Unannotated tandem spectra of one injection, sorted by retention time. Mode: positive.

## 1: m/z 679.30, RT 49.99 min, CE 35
647.28/1000
522.21/269
464.27/162
629.31/114
490.24/108
508.05/77
643.22/76
611.26/57
401.26/45
603.29/44
661.29/25
315.24/18
619.22/17
514.26/12
433.08/12
371.27/11
523.27/10

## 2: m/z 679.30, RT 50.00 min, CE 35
647.28/1000
648.32/852
522.21/342
523.22/212
464.22/145
629.29/135
630.34/115
491.30/101
490.22/97
508.12/93
465.23/89
401.14/71
643.20/70
644.21/68
611.19/55
509.18/51
612.39/44
603.24/41
662.30/38
402.09/36
661.22/32
604.28/30
515.20/26
619.20/25
620.31/21
433.05/20
588.42/18
315.10/17
482.42/14
587.34/13
299.21/13
337.20/12
371.16/12
383.07/12
450.32/12
316.08/11

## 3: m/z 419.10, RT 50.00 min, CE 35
287.10/1000
401.01/37
383.27/15
354.96/14
345.27/12

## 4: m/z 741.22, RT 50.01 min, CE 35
421.15/1000
439.14/817
589.08/757
301.09/480
591.10/342
451.03/262
571.23/246
409.14/224
411.18/149
283.14/117
433.07/103
723.25/91
273.10/84
287.08/84
572.90/83
579.19/73
555.14/63
255.16/60
289.09/46
299.07/45
311.10/37
705.26/36
570.51/36
269.34/30
731.66/30
285.34/30
708.20/29
259.28/28
313.27/28
630.32/27
573.57/26
303.23/23
270.99/23
427.07/22
329.15/19
530.92/18

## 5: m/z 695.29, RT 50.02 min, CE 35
677.15/1000
663.31/323
659.17/295
645.36/248
512.24/91
524.34/85
627.25/79
530.23/76
324.95/60
641.30/58
619.03/50
538.42/42
464.20/30
634.79/28
678.05/26
508.35/26
494.14/23
357.01/21
303.11/21
526.06/21
644.72/18
339.14/13
628.15/12
498.25/11
465.35/10
469.22/10

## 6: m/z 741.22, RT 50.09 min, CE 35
439.15/1000
589.20/765
421.18/759
301.07/498
590.94/487
411.17/226
451.20/178
571.17/171
409.25/166
283.07/140
259.09/92
287.16/69
554.96/61
255.05/60
723.25/59
437.15/55
433.26/55
450.48/52
435.31/50
453.19/47
572.80/40
651.07/39
573.49/35
289.34/30
311.21/30
273.00/28
599.60/25
299.01/24
715.16/24
271.12/22
601.16/20
579.16/18
605.33/18
393.21/18
449.40/17
285.14/17

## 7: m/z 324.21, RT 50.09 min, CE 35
268.17/1000
212.01/25

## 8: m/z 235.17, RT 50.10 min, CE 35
217.09/1000
179.07/547
126.97/350
175.04/236
193.05/233
148.97/224
199.09/222
147.02/222
189.04/201
106.92/162
165.00/141
177.15/136
157.00/130
159.05/125
136.94/115
133.02/108
191.04/90
145.04/87
173.11/84
122.97/80
207.09/73
124.94/71
161.02/71
130.94/64
108.94/58
119.00/54
94.95/52
163.07/52
98.97/46
143.07/45
110.92/38
120.97/35
141.06/35
134.98/33
104.90/31
153.04/31

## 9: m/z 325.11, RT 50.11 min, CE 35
268.13/1000
269.14/196
288.83/55
307.19/34
212.07/33
271.03/15

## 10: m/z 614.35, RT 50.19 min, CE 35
596.04/1000
566.23/412
570.65/337
578.08/316
590.77/241
435.32/214
604.88/192
468.33/180
323.38/180
567.93/175
524.97/168
568.56/166
498.15/159
306.37/159
533.78/154
371.57/143
516.36/130
537.88/129
470.78/111
514.45/110
351.19/109
570.05/108
599.96/105
455.54/103
457.37/100
584.21/93
266.24/85
552.50/82
597.29/81
465.06/78
349.38/78
411.44/70
180.15/64
429.11/64
317.04/57
344.14/56

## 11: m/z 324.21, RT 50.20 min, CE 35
268.14/1000
212.04/37
306.10/13

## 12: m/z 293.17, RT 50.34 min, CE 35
263.14/1000
275.12/907
202.11/450
222.84/199
235.20/160
193.13/122
221.15/120
237.07/101
203.03/97
278.43/89
249.14/81
250.92/75
178.99/70
207.07/65
265.20/65
284.13/63
233.23/56
251.88/54
257.28/51
247.12/43
218.93/42
148.92/41
220.18/37
249.77/36
246.49/33
229.15/31
231.11/31
204.99/26
180.94/24
215.26/24
216.80/24
239.36/23
165.02/23
185.37/23
177.08/21
270.32/20

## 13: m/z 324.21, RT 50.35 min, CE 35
268.14/1000
212.09/31
306.09/12

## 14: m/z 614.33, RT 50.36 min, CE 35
587.20/1000
596.09/883
553.86/556
571.44/510
614.66/490
604.84/426
578.12/408
517.50/349
546.85/343
595.22/342
605.73/296
542.11/276
305.63/247
514.29/244
204.89/230
603.08/229
348.28/224
561.37/212
390.16/211
296.25/206
599.72/165
463.43/161
533.15/155
566.23/143
429.69/129
344.29/129
462.28/128
567.48/118
509.19/102
590.89/98
410.16/92
427.47/91
469.44/70
542.96/70
415.35/65
300.81/61

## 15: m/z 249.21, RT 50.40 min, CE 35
173.00/1000
114.92/322
231.04/227
116.87/142
174.94/139
100.90/78
189.09/51
184.99/50
203.10/49
132.97/45
134.94/44
192.98/35
191.00/34
157.04/28
207.92/16
240.10/15
145.11/14
147.03/14
106.97/13
166.97/13
206.93/12
220.91/12
205.02/10

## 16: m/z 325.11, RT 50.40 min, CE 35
268.17/1000
269.17/199
288.85/97
307.15/45
212.08/31
270.93/24
144.91/12
162.84/12
253.07/12
258.89/11

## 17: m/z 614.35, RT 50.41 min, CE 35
538.22/1000
596.19/923
568.27/860
581.63/735
578.40/693
591.38/482
599.32/472
584.52/448
491.04/407
461.18/388
492.95/333
500.36/327
494.14/318
382.90/314
478.94/314
529.03/286
453.97/251
614.50/240
597.64/206
572.94/201
579.72/166
571.06/165
543.16/159
425.43/157
235.19/138
525.12/137
554.87/124
397.46/124
467.26/118
437.19/97
350.29/97
348.54/96
344.17/84
353.33/77
300.15/77
465.11/63

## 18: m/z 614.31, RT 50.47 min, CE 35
402.18/1000
344.08/548
595.97/523
537.87/510
568.18/481
597.06/476
570.25/333
390.49/316
419.85/296
306.40/290
343.25/263
569.41/259
516.18/258
523.46/256
485.16/247
458.77/247
582.21/220
469.14/216
578.21/210
293.97/208
313.35/202
542.43/198
465.26/184
338.75/166
566.24/165
250.94/152
349.53/151
331.06/149
305.30/147
239.09/134
381.62/124
440.24/122
436.01/116
553.17/104
287.90/93
308.66/93

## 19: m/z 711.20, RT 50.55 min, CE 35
423.23/1000
558.99/919
541.24/406
303.21/336
271.07/298
591.15/291
421.02/269
407.15/223
579.15/196
543.18/174
439.19/150
433.31/139
465.24/132
675.38/126
573.29/107
585.07/101
312.90/73
283.14/57
590.54/42
247.08/39
678.81/37
711.09/37
425.97/36
692.47/36
625.89/33
389.26/30
615.41/27
299.12/26
285.11/25
674.40/24
665.81/24
563.90/24
315.34/23
345.24/23
482.93/22
681.05/22

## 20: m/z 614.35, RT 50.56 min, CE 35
596.22/1000
523.81/478
489.51/458
586.49/435
568.11/427
582.79/363
507.97/335
349.43/283
597.15/282
540.12/264
469.12/255
382.00/229
449.38/224
614.68/199
604.70/188
330.24/184
424.54/184
446.79/144
435.28/138
578.20/131
463.95/117
584.66/115
471.91/113
305.04/98
306.67/85
585.47/80
423.08/79
479.75/76
445.55/72
309.54/61
415.24/59
402.02/55
437.12/48

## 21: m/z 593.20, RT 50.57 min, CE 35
575.27/1000
383.12/938
545.25/902
549.48/623
539.11/406
547.38/360
185.09/314
369.43/306
413.42/292
307.91/283
396.14/279
310.22/277
441.31/268
409.54/249
495.21/247
584.06/239
371.01/235
548.27/229
181.22/218
381.31/203
219.21/202
378.45/201
309.45/199
457.74/196
576.27/195
273.21/189
574.54/160
175.09/158
291.19/158
531.09/135
173.11/123
431.20/121
264.96/112
461.12/107
391.13/104
442.53/102

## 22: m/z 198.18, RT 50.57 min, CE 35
82.96/1000
96.91/980
106.92/703
121.01/547
68.87/527
92.96/487
80.95/466
94.95/452
110.98/370
127.95/296
124.99/294
114.00/290
100.00/260
180.09/260
78.91/252
71.92/207
139.05/202
85.85/192
66.91/169
163.15/167
109.03/157
142.06/148
156.96/116
134.92/114
156.09/111
70.80/106
137.99/101
181.07/94
85.00/82
99.14/78
110.03/69
198.29/67
123.95/63
123.02/54
56.92/49
90.87/39

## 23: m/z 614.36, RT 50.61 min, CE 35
596.19/1000
528.42/812
418.18/667
554.48/637
578.11/545
539.47/516
459.78/474
349.52/464
498.58/413
315.45/361
537.54/360
440.32/346
576.38/343
580.11/327
463.53/327
415.26/297
353.02/295
410.09/286
524.22/278
590.96/278
296.19/263
569.98/254
279.12/251
552.24/248
547.06/241
306.05/235
557.87/219
559.67/210
542.99/187
419.00/179
309.23/172
510.41/171
587.36/160
340.98/157
210.97/153
578.87/153

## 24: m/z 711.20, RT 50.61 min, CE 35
559.21/1000
423.18/922
407.09/309
578.99/277
270.96/247
433.08/227
591.07/205
541.09/186
421.10/171
303.19/171
283.13/136
465.19/110
573.26/103
439.07/99
247.08/94
692.29/85
301.22/76
543.47/75
693.13/67
313.24/63
542.85/59
418.84/42
653.89/39
676.17/38
309.44/36
635.74/35
440.41/34
285.25/34
420.28/31
409.22/28
352.23/27
553.18/25
288.94/23
571.05/22
435.06/22
311.41/21

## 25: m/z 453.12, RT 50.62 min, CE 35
343.19/1000
291.22/145
301.00/128
435.35/67
313.17/47
434.68/32
191.00/29
290.61/22
409.32/18
423.48/17
395.26/12
164.96/12

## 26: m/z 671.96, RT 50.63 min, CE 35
567.16/1000
653.62/818
430.17/773
574.17/759
652.74/503
201.04/465
597.62/430
640.06/386
642.24/384
489.03/376
513.14/344
329.32/342
432.52/327
473.27/289
611.36/274
639.26/252
270.89/245
385.69/240
563.72/194
632.79/172
626.76/168
510.12/168
524.94/154
401.05/149
222.17/144
519.06/141
630.65/132
549.08/128
326.17/126
636.16/122
593.24/116
433.98/115
654.32/98
492.40/97
351.22/92
529.56/88

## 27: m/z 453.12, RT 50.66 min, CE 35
343.11/1000
301.15/153
291.15/117
313.10/83
435.32/70
434.57/34
317.06/22
289.13/22
203.02/19
190.93/12
295.17/11

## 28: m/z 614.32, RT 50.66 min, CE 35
453.15/1000
578.05/604
349.56/543
596.83/532
595.38/424
321.06/384
569.00/363
283.88/294
576.05/294
551.69/257
568.11/245
605.01/244
341.44/238
307.60/233
300.82/230
475.24/220
597.51/219
517.66/196
540.31/194
239.25/172
470.47/170
584.26/155
521.81/149
552.62/131
439.33/129
381.27/127
375.04/126
415.37/125
366.92/115
427.04/115
588.47/104
599.85/98
330.39/94
177.21/87
502.07/82
414.69/64

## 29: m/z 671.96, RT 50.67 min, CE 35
653.32/1000
415.41/447
567.39/413
519.27/270
654.30/263
634.06/256
370.83/250
474.39/234
489.25/229
636.14/209
353.00/196
584.71/194
662.65/192
357.16/185
639.40/179
341.25/177
471.02/159
425.21/155
540.32/149
457.90/135
491.07/132
538.20/132
540.96/128
563.07/128
649.26/126
387.26/123
432.22/117
395.97/103
451.16/96
625.17/86
508.97/86
628.70/85
331.24/75
509.69/75
476.26/75
546.63/69

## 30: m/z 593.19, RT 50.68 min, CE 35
574.66/1000
383.26/761
546.97/677
578.24/572
309.29/570
545.53/557
477.07/517
396.10/504
413.32/472
563.28/431
570.55/403
520.14/375
560.56/370
533.10/360
575.43/307
520.95/292
502.64/289
310.46/270
509.84/251
397.29/247
273.27/237
492.35/205
453.96/205
531.39/205
540.80/191
364.25/185
371.06/173
276.90/158
484.90/158
544.46/152
331.28/138
584.47/130
479.15/130
431.49/128
529.43/126
339.37/125

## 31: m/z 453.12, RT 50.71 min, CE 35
343.12/1000
301.08/141
313.07/78
291.14/57
435.26/56
289.21/26
317.11/21
191.08/19

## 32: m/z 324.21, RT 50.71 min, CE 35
268.15/1000
212.06/32
306.24/10

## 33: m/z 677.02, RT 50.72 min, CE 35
654.14/1000
659.18/379
580.95/368
619.26/287
647.20/276
595.13/248
603.16/236
586.60/223
616.11/218
349.15/217
633.57/214
524.35/206
644.40/176
220.09/174
617.54/151
629.13/148
592.46/141
528.35/139
667.90/110
630.96/106
577.11/93
545.38/92
525.01/89
666.48/85
497.74/69
424.46/51
283.17/48
515.09/43
482.27/40
439.86/37
299.26/32
645.52/32
559.18/23

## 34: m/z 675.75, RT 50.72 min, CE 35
657.41/1000
583.78/500
648.11/402
629.06/340
636.21/300
655.59/273
307.27/251
647.02/210
527.85/191
637.32/153
529.00/138
531.35/135
483.29/131
579.17/109
644.39/102
658.02/97
589.12/92
500.92/89
357.24/86
507.39/79
617.00/77
570.87/76
429.52/67
543.48/64
471.26/57
631.33/54
511.39/54
601.38/54
633.63/44
527.22/34

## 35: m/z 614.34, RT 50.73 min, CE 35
596.45/1000
567.94/987
578.55/946
575.12/676
595.68/612
597.36/526
475.07/478
436.21/425
349.44/414
372.74/329
351.41/282
370.43/266
305.32/245
523.91/238
586.12/220
310.69/216
442.13/215
431.19/190
605.18/183
437.43/180
402.00/176
236.50/144
288.24/135
447.01/135
479.27/129
554.11/124
306.76/119
301.13/119
346.19/118
366.98/95
518.05/94
552.17/89
525.24/84
362.46/73
455.21/73
415.23/70

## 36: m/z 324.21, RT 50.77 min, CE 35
268.16/1000
212.14/34

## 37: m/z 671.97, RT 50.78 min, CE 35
629.13/1000
653.19/876
655.53/726
492.20/555
519.75/496
626.37/482
525.18/442
255.19/395
566.94/388
415.37/355
526.08/348
463.24/348
383.58/332
388.72/311
520.51/291
533.51/291
635.99/288
550.43/271
638.21/251
643.54/241
459.18/232
509.47/224
480.08/193
356.55/192
483.11/180
611.23/174
627.37/167
543.14/166
647.45/166
475.35/161
572.86/160
623.94/159
406.93/155
513.39/153
353.26/148
284.47/136

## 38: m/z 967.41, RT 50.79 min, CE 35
940.36/1000
891.20/658
645.21/580
948.80/401
936.24/308
923.00/166
930.21/137
681.04/121
698.86/109

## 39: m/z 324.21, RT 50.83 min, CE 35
268.15/1000
212.01/28

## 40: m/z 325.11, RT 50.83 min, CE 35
268.12/1000
269.25/182
288.99/65
307.21/32
212.14/32
271.06/23
267.17/14

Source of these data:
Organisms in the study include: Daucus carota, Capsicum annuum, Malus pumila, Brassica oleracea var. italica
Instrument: LTQ-FT (Thermo Fisher Scientific)
Sample: isolate: KDRI2022_SE62_KP001; tissue: fruit; organism: Malus pumila
Data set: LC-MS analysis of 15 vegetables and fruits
